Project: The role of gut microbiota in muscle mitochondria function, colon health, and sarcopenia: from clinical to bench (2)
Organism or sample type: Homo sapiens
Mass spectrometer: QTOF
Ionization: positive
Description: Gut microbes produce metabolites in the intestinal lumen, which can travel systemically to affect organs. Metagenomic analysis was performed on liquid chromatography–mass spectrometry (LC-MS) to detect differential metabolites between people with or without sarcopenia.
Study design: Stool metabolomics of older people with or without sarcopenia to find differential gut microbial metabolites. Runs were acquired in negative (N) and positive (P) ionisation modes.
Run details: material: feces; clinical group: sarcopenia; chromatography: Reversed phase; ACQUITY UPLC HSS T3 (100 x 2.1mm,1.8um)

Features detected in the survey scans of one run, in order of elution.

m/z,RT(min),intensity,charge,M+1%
291.2,4.93,4.6e2,-,-
967.5,4.93,4.2e2,-,-
301.2,4.93,4.0e2,-,-
387.2,4.93,9.5e2,-,-
503.3,4.95,1.4e3,1,34
138.1,4.95,5.4e2,-,-
108.0,4.95,4.8e2,-,-
110.1,4.95,4.6e2,-,-
498.3,4.96,2.0e3,1,29
481.3,4.96,1.2e3,1,33
376.1,4.96,1.0e3,-,-
445.3,4.96,9.7e2,-,-
170.0,4.96,6.0e2,-,-
463.3,4.96,5.9e2,-,-
701.4,4.96,5.4e2,-,-
322.1,4.98,1.4e3,-,-
985.5,4.98,5.5e2,-,-
648.3,4.98,4.2e2,-,-
483.3,4.99,1.5e3,1,28
429.3,4.99,1.2e3,1,30
987.6,4.99,9.5e2,1,61
465.3,4.99,6.5e2,-,-
340.2,5.00,9.5e2,-,-
521.2,5.00,5.6e2,-,-
307.2,5.00,4.3e2,-,-
362.2,5.01,3.1e2,-,-
433.3,5.03,9.7e2,-,-
491.3,5.03,5.9e2,-,-
624.3,5.03,4.9e2,-,-
251.1,5.03,3.7e2,-,-
107.1,5.03,3.3e2,-,-
414.2,5.03,6.5e2,-,-
198.1,5.03,4.4e2,-,-
504.2,5.03,3.2e2,-,-
209.2,5.04,3.6e2,-,-
623.3,5.05,1.2e3,-,-
395.2,5.05,4.7e2,-,-
253.1,5.05,4.3e2,-,-
267.1,5.05,3.5e2,-,-
293.1,5.06,3.9e2,-,-
